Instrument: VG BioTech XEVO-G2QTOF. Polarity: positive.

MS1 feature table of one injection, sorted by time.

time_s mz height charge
298 567.224 9.8e2 -
298 1032.515 5.8e2 -
298 365.142 1.4e3 -
298 609.285 8.4e2 -
298 267.175 6.3e2 -
298 814.292 1.0e3 -
298 790.397 5.5e2 -
298 1262.651 1.9e3 1
298 387.269 5.5e2 -
298 637.308 1.6e3 -
298 609.296 1.3e3 -
298 1194.574 8.6e2 -
298 588.264 6.6e2 -
298 814.310 6.2e2 -
299 990.387 1.1e3 -
299 737.323 8.2e2 -
299 460.232 5.6e2 -
299 535.237 1.3e3 1
299 285.634 8.4e2 -
299 541.801 5.9e2 -
299 251.180 1.9e3 -
299 286.129 7.5e2 -
299 299.166 6.5e2 -
299 281.227 1.0e3 -
299 125.096 9.5e2 -
299 1083.502 8.8e2 -
299 1470.751 5.7e2 -
299 311.236 5.6e2 -
299 269.190 9.8e2 -
299 737.332 9.0e2 -
299 1470.700 7.9e2 -
299 280.637 7.1e2 -
299 609.339 6.6e2 -
299 541.795 6.5e2 -
299 881.395 6.5e2 -
299 1210.564 5.5e2 -
299 576.305 1.8e3 1
299 991.404 1.3e3 1
299 609.285 1.2e3 -
299 1448.708 7.2e2 -
299 170.090 6.4e2 -
299 299.163 6.0e2 -
299 794.350 5.8e2 -
299 464.203 5.6e2 -
299 1082.503 1.6e3 -
299 771.392 7.6e2 1
299 317.248 5.6e2 -
299 277.117 5.6e2 -
299 1194.522 5.5e2 -
299 387.273 5.5e2 -
299 367.125 9.3e2 -
299 603.353 9.0e2 -
300 460.315 1.6e3 -
300 294.636 1.2e3 -
300 122.027 8.7e2 -
300 609.349 8.3e2 -
300 1082.489 1.2e3 -
300 585.343 1.1e3 -
300 109.028 9.2e2 -
300 406.283 1.6e3 -
300 808.422 1.6e3 -
300 291.212 8.9e2 -
300 123.080 7.2e2 -
300 749.377 6.6e2 -
300 1470.725 1.3e3 -
300 771.401 9.4e2 -
300 310.224 8.4e2 -
300 464.211 6.1e2 -
300 585.350 9.9e2 -
300 860.474 6.5e2 -
300 533.298 6.0e2 -
300 285.630 1.3e3 -
300 455.277 5.7e2 -
300 145.049 6.9e2 -
300 771.389 6.4e2 1
300 286.135 6.2e2 -
300 367.120 7.4e2 -
300 737.342 6.5e2 -
300 628.291 6.2e2 -
301 781.369 8.2e2 1
301 346.248 1.4e3 -
301 1274.610 6.4e2 -
301 783.398 6.4e2 -
301 299.166 6.0e2 -
301 127.039 1.8e3 -
301 809.434 5.8e2 -
301 169.050 7.4e2 -
301 739.349 1.2e3 1
301 844.304 1.2e3 1
301 221.190 7.5e2 -
301 806.473 1.7e3 1
301 439.285 1.6e3 -
301 1011.486 1.3e3 -
301 723.353 1.1e3 -
301 663.376 1.0e3 -
302 783.380 8.7e2 -
302 572.271 5.5e2 -
302 1030.498 1.1e3 -
302 723.362 1.0e3 -
302 721.346 8.4e2 -
302 421.275 8.1e2 -
302 409.135 6.5e2 -
302 291.213 6.2e2 -
302 568.242 6.1e2 1
302 756.334 1.3e3 -
302 458.301 7.4e2 -
302 825.424 1.4e3 -
302 1011.469 7.2e2 1
302 219.175 6.7e2 -
302 425.294 6.1e2 -
302 209.154 6.5e2 -
302 305.247 5.7e2 -
302 806.459 7.6e2 -
302 459.223 6.6e2 -
302 645.377 1.3e3 -
302 1030.482 9.6e2 -
302 483.309 7.7e2 -
303 645.354 8.3e2 -
303 571.189 7.1e2 -
303 344.150 6.3e2 -
303 303.234 6.6e2 -
303 1011.504 6.0e2 -
303 645.367 1.2e3 -
303 739.336 1.1e3 -
303 611.296 6.7e2 -
303 439.283 8.4e2 -
303 1030.511 6.9e2 -
303 421.266 5.6e2 -
303 652.235 6.7e2 -
303 149.132 1.2e3 -
303 305.244 6.2e2 -
303 534.225 1.7e3 -
303 738.345 9.3e2 -
304 314.138 1.4e3 -
304 551.229 1.1e3 -
304 435.256 8.9e2 -
304 453.263 8.0e2 -
304 583.228 7.9e2 -
304 423.205 8.9e2 -
304 191.144 8.8e2 -
304 652.250 7.3e2 -
304 599.219 5.9e2 -
304 551.235 1.2e3 -
304 574.296 8.4e2 -
304 567.237 7.7e2 -
304 595.316 6.6e2 -
304 1246.662 5.8e2 -
304 549.216 1.0e3 -
304 595.302 7.0e2 -
304 639.378 6.9e2 -
304 754.339 1.8e3 -
304 253.194 7.3e2 -
304 406.276 5.5e2 -
304 815.312 1.0e3 -
305 460.313 1.9e3 1
305 314.141 1.1e3 -
305 575.283 6.8e2 -
305 755.315 5.7e2 -
305 739.356 1.1e3 -
305 303.231 9.8e2 -
305 285.221 8.9e2 -
305 203.176 5.8e2 -
305 599.204 5.7e2 -
305 621.365 1.1e3 1
305 249.151 9.6e2 -
305 625.268 7.0e2 -
305 599.224 6.5e2 1
305 739.346 1.6e3 1
305 249.146 5.5e2 -
305 111.021 6.0e2 -
306 534.219 5.9e2 -
306 301.218 5.7e2 -
306 191.142 1.0e3 1
306 575.293 9.0e2 -
306 746.271 6.3e2 1
306 314.138 1.1e3 -
306 576.293 6.5e2 -
306 805.334 6.7e2 -
306 203.180 1.1e3 -
306 594.316 8.5e2 -
306 303.228 6.4e2 -
306 574.301 7.6e2 -
307 746.281 6.4e2 1
307 707.367 8.2e2 -
307 805.327 6.6e2 1
307 591.289 1.5e3 -
307 707.355 5.9e2 -
307 594.297 7.1e2 -
307 575.292 7.8e2 -
307 533.224 6.0e2 -
307 725.381 7.6e2 -
307 158.961 7.1e2 -
307 606.277 6.5e2 -
307 201.164 1.2e3 -
307 845.307 6.1e2 1
308 707.367 1.2e3 -
308 219.175 1.1e3 1
308 753.342 8.3e2 -
308 593.305 8.0e2 -
308 689.360 7.2e2 -
308 844.301 1.4e3 -
308 888.371 9.0e2 -
308 707.377 8.8e2 -
308 207.066 7.8e2 -
308 805.340 7.2e2 -
308 467.234 7.0e2 -
308 845.317 6.3e2 -
308 267.171 6.0e2 -
308 426.305 5.6e2 -
308 421.272 6.4e2 -
308 365.142 1.5e3 -
309 424.291 1.1e3 -
309 407.284 5.9e2 -
309 457.295 1.5e3 1
309 442.306 1.2e3 1
309 673.361 6.0e2 -
309 845.299 5.9e2 -
309 888.359 1.1e3 -
309 440.285 5.8e2 -
309 405.271 7.5e2 -
309 219.172 5.8e2 -
310 888.370 1.3e3 1
310 643.264 5.8e2 -
310 459.318 8.3e2 -
310 691.366 7.7e2 -
310 181.122 7.3e2 -
310 365.142 1.8e3 1
310 302.140 6.1e2 -
310 994.522 6.1e2 1
310 627.278 9.3e2 -
310 407.292 6.3e2 1
310 576.280 6.0e2 -
310 848.310 5.7e2 -
310 181.124 5.8e2 -
310 627.266 1.1e3 -
310 255.209 8.4e2 -
311 536.240 8.4e2 -
311 814.279 6.2e2 -
311 191.143 5.6e2 -
311 576.299 1.9e3 1
311 592.284 1.1e3 -
311 888.363 7.8e2 -
312 567.226 1.6e3 1
312 425.310 6.9e2 -
312 327.230 7.7e2 -
312 149.132 5.8e2 -
312 606.277 5.7e2 -
312 339.106 1.4e3 -
312 399.144 7.1e2 -
314 405.277 1.0e3 -
314 215.178 7.2e2 -
314 606.265 6.2e2 -
314 487.267 5.7e2 -
314 814.290 9.2e2 -
314 459.309 7.1e2 -
314 1210.533 1.4e3 1
314 404.184 9.5e2 -
314 573.281 8.6e2 -
314 451.256 6.3e2 -
314 1211.568 6.3e2 -
314 1033.524 7.8e2 -
314 1130.561 7.8e2 1
314 606.276 6.6e2 -
314 1111.548 6.1e2 -
314 1214.527 5.7e2 -
314 441.303 1.2e3 -
314 1054.500 7.0e2 -
314 1213.050 8.4e2 2
314 302.187 7.9e2 -
314 1213.602 7.8e2 -
314 405.282 6.1e2 -
314 1192.518 5.7e2 -
314 469.257 1.1e3 -
314 1217.560 8.9e2 -
314 1110.534 8.7e2 -
314 1032.518 1.4e3 -
315 1213.537 1.1e3 2
315 1130.578 8.9e2 -
315 578.310 7.2e2 -
315 1110.586 6.3e2 -
315 1033.507 7.5e2 -
315 874.347 6.3e2 -
315 1197.619 6.3e2 -
315 1195.550 5.6e2 -
315 1055.508 5.5e2 -
315 1212.587 1.0e3 -
315 265.159 9.2e2 -
315 1210.508 6.6e2 -
315 612.289 7.8e2 -
315 1113.564 1.8e3 -
315 1214.548 6.7e2 -
315 404.189 1.7e3 -
315 1113.543 1.1e3 -
315 1054.521 6.8e2 -
315 578.318 8.2e2 -
315 284.169 5.6e2 -
315 277.633 9.5e2 -
315 874.358 8.2e2 -
315 1194.579 1.4e3 1
315 1196.601 1.2e3 -
315 1110.514 7.2e2 -
315 1124.583 7.2e2 -
315 874.347 5.8e2 -
316 1056.529 7.7e2 1
316 1213.586 7.0e2 -
316 425.200 8.4e2 -
316 423.285 8.7e2 1
316 277.629 6.5e2 -
316 1113.543 8.8e2 -
316 305.248 1.1e3 -
316 287.237 8.1e2 -
316 381.132 7.0e2 -
316 484.220 5.5e2 -
317 794.359 1.5e3 -
317 830.299 8.0e2 -
317 345.151 6.9e2 -
317 405.282 6.3e2 -
317 1209.518 8.2e2 -
317 549.215 8.1e2 -
317 221.190 8.8e2 -
317 441.300 9.8e2 -
317 423.291 8.6e2 -
317 469.255 9.2e2 -
317 487.267 8.0e2 -
317 709.309 7.2e2 -
317 484.228 6.4e2 -
317 1208.489 5.6e2 -
317 303.232 1.4e3 -
317 235.169 9.9e2 -
317 795.355 9.6e2 -
317 531.210 5.6e2 -
317 551.287 1.6e3 -
317 319.228 6.3e2 -
317 531.201 6.0e2 -
318 381.139 1.0e3 -
318 314.139 7.7e2 1
318 547.247 1.1e3 -
318 415.227 8.3e2 1
318 549.205 6.8e2 -
318 219.175 5.7e2 -
318 937.510 1.1e3 1
318 201.164 6.9e2 -
318 433.238 7.6e2 1
318 235.172 7.3e2 -
318 486.255 6.0e2 -
318 1069.498 1.0e3 -
318 449.236 6.5e2 -
318 682.258 6.1e2 -
318 552.295 5.9e2 -
318 549.211 1.0e3 -
318 1151.527 8.3e2 -
318 1070.481 7.6e2 -
318 1069.460 6.9e2 1
318 265.153 5.6e2 -
318 451.247 1.8e3 -
318 489.285 1.1e3 -
318 147.117 6.6e2 -
318 548.205 6.1e2 -
318 1185.447 7.1e2 -
318 938.509 6.1e2 -
318 794.337 8.5e2 -
318 1185.465 7.8e2 -
318 533.216 7.0e2 -
318 1121.499 6.9e2 1
318 267.176 6.3e2 -
318 827.437 6.1e2 -
319 1105.503 1.1e3 -
319 407.296 8.5e2 -
319 285.179 7.9e2 -
319 1188.491 6.9e2 1
319 469.243 6.7e2 -
319 568.240 6.2e2 -
319 285.220 1.4e3 -
319 1203.463 8.8e2 -
319 1089.540 6.6e2 -
319 415.222 6.6e2 -
319 305.251 6.4e2 -
319 1072.503 5.9e2 -
319 397.132 1.2e3 -
319 1069.475 1.1e3 -
319 299.164 8.2e2 -
319 1053.481 7.4e2 1
319 568.231 6.7e2 -
319 503.263 1.1e3 1
319 1090.511 7.7e2 -
319 1087.484 6.6e2 -
319 1170.468 5.9e2 1
319 443.314 1.5e3 -
319 425.305 1.1e3 -
319 215.179 1.0e3 1
319 971.510 6.1e2 -
319 586.231 5.8e2 -
319 1201.440 1.0e3 -
319 339.108 8.5e2 -
319 1071.490 8.4e2 -
319 454.272 7.1e2 -
319 888.370 5.9e2 -
319 472.278 1.3e3 -
319 435.244 1.0e3 -
319 1169.460 8.5e2 -
